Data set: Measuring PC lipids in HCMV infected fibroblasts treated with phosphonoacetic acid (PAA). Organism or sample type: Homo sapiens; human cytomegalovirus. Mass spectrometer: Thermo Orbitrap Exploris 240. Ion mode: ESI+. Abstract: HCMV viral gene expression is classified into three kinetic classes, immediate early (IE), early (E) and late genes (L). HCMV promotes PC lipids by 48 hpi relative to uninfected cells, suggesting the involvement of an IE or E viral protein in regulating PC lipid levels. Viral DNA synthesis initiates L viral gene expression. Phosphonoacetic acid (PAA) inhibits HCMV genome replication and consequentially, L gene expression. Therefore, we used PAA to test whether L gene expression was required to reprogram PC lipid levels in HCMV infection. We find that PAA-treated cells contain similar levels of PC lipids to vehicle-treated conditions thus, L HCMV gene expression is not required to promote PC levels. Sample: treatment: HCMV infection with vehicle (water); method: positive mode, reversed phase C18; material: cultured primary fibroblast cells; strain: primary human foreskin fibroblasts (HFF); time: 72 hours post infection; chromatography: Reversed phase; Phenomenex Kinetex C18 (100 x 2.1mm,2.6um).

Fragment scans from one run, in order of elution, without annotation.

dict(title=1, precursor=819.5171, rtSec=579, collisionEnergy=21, moz=[156.138, 156.175, 184.073, 202.090, 292.711, 323.981, 350.965, 429.240, 634.583, 685.123], relInt=[369, 561, 1000, 524, 348, 335, 409, 391, 562, 337])

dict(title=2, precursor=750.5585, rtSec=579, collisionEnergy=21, moz=[88.112, 750.558], relInt=[1000, 585])

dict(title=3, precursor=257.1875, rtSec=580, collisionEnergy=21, moz=[195.013, 196.005, 203.085, 248.793, 257.188], relInt=[35, 27, 49, 13, 1000])

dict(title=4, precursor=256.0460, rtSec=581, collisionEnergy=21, moz=[88.076, 125.107, 194.009, 256.046], relInt=[72, 84, 550, 1000])

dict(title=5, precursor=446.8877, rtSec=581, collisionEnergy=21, moz=[50.024, 132.110, 149.024, 160.860, 174.938], relInt=[365, 418, 636, 365, 1000])

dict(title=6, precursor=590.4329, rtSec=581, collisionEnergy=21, moz=[72.938, 102.128, 181.939, 203.774, 533.624, 552.990, 590.431], relInt=[168, 1000, 152, 167, 187, 171, 441])

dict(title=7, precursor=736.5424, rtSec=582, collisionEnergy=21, moz=[443.186, 483.254, 495.266, 517.096, 518.469, 551.326, 607.391, 629.631, 663.454, 736.542], relInt=[24, 23, 62, 24, 24, 104, 119, 23, 139, 1000])

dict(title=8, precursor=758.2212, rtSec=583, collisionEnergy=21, moz=[184.073, 221.085, 281.051, 299.062, 355.070, 359.028, 415.038, 429.089, 503.107, 758.222], relInt=[408, 78, 123, 366, 189, 146, 188, 152, 151, 1000])

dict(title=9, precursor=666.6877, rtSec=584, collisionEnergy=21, moz=[102.128, 311.295, 407.107, 497.273, 553.336, 565.566, 610.400, 648.665, 656.485, 666.691], relInt=[1000, 101, 59, 63, 50, 146, 56, 61, 53, 314])

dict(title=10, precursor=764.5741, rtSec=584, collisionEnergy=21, moz=[102.128, 764.574], relInt=[1000, 379])

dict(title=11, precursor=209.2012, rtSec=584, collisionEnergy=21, moz=[149.023, 167.034, 209.201], relInt=[49, 9, 1000])

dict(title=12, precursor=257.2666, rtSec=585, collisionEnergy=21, moz=[63.066, 164.969, 195.012, 196.006, 205.214, 257.267], relInt=[7, 8, 24, 14, 8, 1000])

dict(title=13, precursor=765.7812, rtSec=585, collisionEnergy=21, moz=[88.112, 102.128, 103.131], relInt=[44, 1000, 148])

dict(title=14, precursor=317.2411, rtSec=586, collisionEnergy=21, moz=[102.128, 107.138, 236.187, 239.933, 257.734, 311.081], relInt=[1000, 105, 125, 105, 100, 106])

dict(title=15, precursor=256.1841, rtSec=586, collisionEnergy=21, moz=[102.091, 194.009, 256.184], relInt=[7, 55, 1000])

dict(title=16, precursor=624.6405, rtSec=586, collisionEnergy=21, moz=[70.967, 88.112, 136.897, 158.964, 221.084, 239.095, 393.913, 537.534, 565.569, 624.632], relInt=[68, 1000, 69, 84, 87, 112, 69, 99, 303, 688])

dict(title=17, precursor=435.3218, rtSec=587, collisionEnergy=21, moz=[63.049, 89.958, 90.065, 98.984, 110.850, 177.053, 222.744, 287.209, 358.091, 435.325], relInt=[206, 229, 235, 212, 213, 230, 228, 232, 233, 1000])

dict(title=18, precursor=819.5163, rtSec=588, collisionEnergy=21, moz=[156.174, 183.806, 184.073, 239.870, 262.048, 429.242, 581.656, 634.589], relInt=[610, 465, 1000, 509, 446, 639, 476, 629])

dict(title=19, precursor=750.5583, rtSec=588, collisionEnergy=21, moz=[88.112, 750.558], relInt=[1000, 557])

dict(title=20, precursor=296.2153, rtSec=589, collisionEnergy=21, moz=[125.107, 207.186, 296.216], relInt=[212, 435, 1000])

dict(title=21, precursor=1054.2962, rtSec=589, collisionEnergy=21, moz=[149.045, 221.084, 239.095, 281.051, 299.062, 355.070, 359.028, 415.037, 429.089, 1054.297], relInt=[90, 169, 101, 103, 180, 378, 100, 79, 101, 1000])

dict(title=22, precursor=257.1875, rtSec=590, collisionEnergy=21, moz=[70.938, 73.086, 82.990, 113.155, 195.013, 257.188], relInt=[12, 12, 11, 11, 30, 1000])

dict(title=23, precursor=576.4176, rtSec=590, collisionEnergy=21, moz=[88.112, 102.128, 115.977, 576.416], relInt=[1000, 755, 166, 339])

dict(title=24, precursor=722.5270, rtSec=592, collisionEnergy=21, moz=[86.052, 203.085, 285.853, 290.205, 342.098, 495.265, 551.327, 607.390, 663.454, 722.527], relInt=[19, 99, 19, 20, 21, 117, 203, 258, 327, 1000])

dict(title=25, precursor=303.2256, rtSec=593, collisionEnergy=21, moz=[64.991, 102.128, 201.029, 267.868, 281.053], relInt=[128, 1000, 104, 107, 106])

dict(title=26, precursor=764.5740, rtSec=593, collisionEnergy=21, moz=[102.128, 764.574], relInt=[1000, 421])

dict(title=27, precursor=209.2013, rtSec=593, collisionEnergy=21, moz=[149.023, 209.201], relInt=[47, 1000])

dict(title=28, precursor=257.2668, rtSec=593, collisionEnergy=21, moz=[181.857, 195.013, 196.005, 257.267], relInt=[9, 20, 13, 1000])

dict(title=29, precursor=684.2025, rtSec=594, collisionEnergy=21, moz=[73.047, 106.882, 221.085, 225.043, 341.018, 355.070, 359.029, 429.089, 625.017, 684.203], relInt=[109, 37, 58, 77, 123, 225, 306, 276, 47, 1000])

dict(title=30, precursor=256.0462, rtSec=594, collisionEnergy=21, moz=[194.009, 256.046], relInt=[607, 1000])

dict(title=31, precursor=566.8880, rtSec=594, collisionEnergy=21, moz=[158.964, 281.294, 282.279, 282.299, 283.282, 299.306, 300.309, 310.310, 327.337, 430.914], relInt=[857, 488, 1000, 709, 752, 713, 667, 641, 518, 751])

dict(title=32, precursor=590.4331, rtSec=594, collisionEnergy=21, moz=[78.922, 102.128, 102.971, 141.088, 154.921, 161.910, 209.100, 363.041, 590.427], relInt=[179, 1000, 151, 165, 164, 177, 173, 181, 352])

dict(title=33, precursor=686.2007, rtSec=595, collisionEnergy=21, moz=[93.019, 169.083, 225.042, 230.250, 360.030, 361.025, 429.092, 431.086, 642.406, 686.201], relInt=[76, 84, 90, 76, 89, 115, 80, 211, 88, 1000])

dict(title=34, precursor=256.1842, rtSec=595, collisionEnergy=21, moz=[88.076, 125.107, 194.009, 256.184], relInt=[10, 8, 62, 1000])

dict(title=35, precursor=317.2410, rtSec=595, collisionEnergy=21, moz=[102.128, 183.839], relInt=[1000, 115])

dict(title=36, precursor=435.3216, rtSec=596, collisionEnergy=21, moz=[52.058, 197.890, 231.091, 345.863, 426.441, 435.325], relInt=[300, 253, 266, 247, 266, 1000])

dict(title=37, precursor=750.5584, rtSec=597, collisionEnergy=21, moz=[88.112, 750.558], relInt=[1000, 607])

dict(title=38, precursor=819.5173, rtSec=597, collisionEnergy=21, moz=[184.074, 390.069, 409.672, 514.193, 520.163, 798.078, 814.467], relInt=[809, 771, 795, 745, 876, 1000, 775])

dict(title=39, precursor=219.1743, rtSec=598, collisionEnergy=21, moz=[51.920, 54.997, 55.933, 107.952, 151.137, 177.091, 219.174], relInt=[20, 18, 20, 23, 24, 22, 1000])

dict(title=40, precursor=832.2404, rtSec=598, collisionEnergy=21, moz=[149.045, 184.073, 221.085, 281.051, 299.062, 355.070, 394.246, 415.038, 595.886, 832.239], relInt=[77, 601, 95, 105, 147, 427, 73, 91, 69, 1000])

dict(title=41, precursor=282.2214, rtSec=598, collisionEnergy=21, moz=[54.744, 55.230, 62.672, 79.808, 106.320, 111.342, 117.799, 132.458, 261.523, 282.222], relInt=[38, 37, 36, 35, 37, 39, 41, 38, 35, 1000])

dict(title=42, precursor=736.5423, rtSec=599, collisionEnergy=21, moz=[215.274, 376.910, 495.266, 551.328, 607.389, 642.145, 663.454, 736.542], relInt=[23, 21, 50, 72, 168, 23, 139, 1000])

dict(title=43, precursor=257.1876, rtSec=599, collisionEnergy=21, moz=[57.070, 73.065, 125.107, 139.843, 148.990, 195.013, 196.005, 257.188], relInt=[13, 13, 13, 11, 14, 40, 16, 1000])

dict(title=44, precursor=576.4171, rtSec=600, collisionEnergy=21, moz=[88.112, 102.128, 219.233, 550.886, 576.416], relInt=[1000, 722, 134, 155, 275])

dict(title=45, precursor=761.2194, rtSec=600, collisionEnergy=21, moz=[80.948, 158.964, 184.073, 185.076, 299.061, 300.061, 761.219], relInt=[26, 27, 1000, 54, 21, 22, 245])

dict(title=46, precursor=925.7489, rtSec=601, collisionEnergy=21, moz=[184.073, 185.077, 423.443, 583.165, 925.747], relInt=[1000, 102, 58, 53, 770])

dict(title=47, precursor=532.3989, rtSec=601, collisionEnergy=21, moz=[58.074, 75.027, 110.034, 142.123, 147.157, 225.845, 412.909, 414.789, 424.745, 464.789], relInt=[272, 210, 250, 1000, 245, 299, 249, 298, 242, 303])

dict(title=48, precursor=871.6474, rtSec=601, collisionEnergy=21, moz=[122.166, 184.074, 203.086, 209.201, 256.090, 265.043, 534.902, 717.610, 743.189, 753.894], relInt=[98, 674, 514, 1000, 99, 95, 112, 124, 104, 116])

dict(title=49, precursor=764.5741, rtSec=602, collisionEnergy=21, moz=[102.128, 764.574], relInt=[1000, 387])

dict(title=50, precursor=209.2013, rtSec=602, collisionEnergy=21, moz=[149.023, 167.034, 209.201], relInt=[45, 8, 1000])

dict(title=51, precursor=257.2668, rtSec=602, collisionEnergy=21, moz=[54.076, 63.898, 91.075, 195.012, 196.005, 203.085, 257.267], relInt=[7, 9, 7, 21, 19, 43, 1000])

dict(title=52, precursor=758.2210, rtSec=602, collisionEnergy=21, moz=[184.073, 281.051, 299.062, 341.018, 355.070, 359.028, 415.037, 429.089, 503.107, 758.221], relInt=[278, 160, 310, 86, 121, 148, 146, 139, 138, 1000])

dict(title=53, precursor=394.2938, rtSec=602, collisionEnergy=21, moz=[83.091, 95.101, 150.027, 209.117, 259.072, 394.298], relInt=[596, 638, 1000, 653, 603, 984])

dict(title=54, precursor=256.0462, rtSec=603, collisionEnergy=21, moz=[88.076, 194.009, 256.046], relInt=[90, 656, 1000])

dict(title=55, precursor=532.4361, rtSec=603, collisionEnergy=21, moz=[60.476, 83.345, 117.702, 142.123, 201.359, 204.727, 215.376], relInt=[246, 260, 280, 1000, 285, 258, 249])

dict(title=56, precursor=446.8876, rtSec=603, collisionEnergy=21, moz=[53.957, 92.118, 149.024, 153.102, 174.938, 328.793, 334.218, 370.882, 404.308, 424.944], relInt=[384, 350, 656, 397, 1000, 495, 423, 414, 359, 395])

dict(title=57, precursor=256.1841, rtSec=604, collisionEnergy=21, moz=[88.076, 125.107, 194.009, 256.184], relInt=[8, 7, 52, 1000])

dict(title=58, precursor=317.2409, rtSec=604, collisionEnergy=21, moz=[102.128, 119.978, 139.858, 160.077, 299.163], relInt=[1000, 109, 88, 90, 116])

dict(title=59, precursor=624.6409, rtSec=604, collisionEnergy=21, moz=[88.112, 92.013, 221.084, 225.043, 239.095, 250.888, 295.104, 537.536, 565.563, 624.632], relInt=[1000, 70, 79, 112, 130, 75, 116, 75, 282, 561])

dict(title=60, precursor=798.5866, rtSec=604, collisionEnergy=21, moz=[91.864, 102.128, 184.074, 203.231, 260.078, 350.999], relInt=[733, 1000, 958, 893, 992, 752])
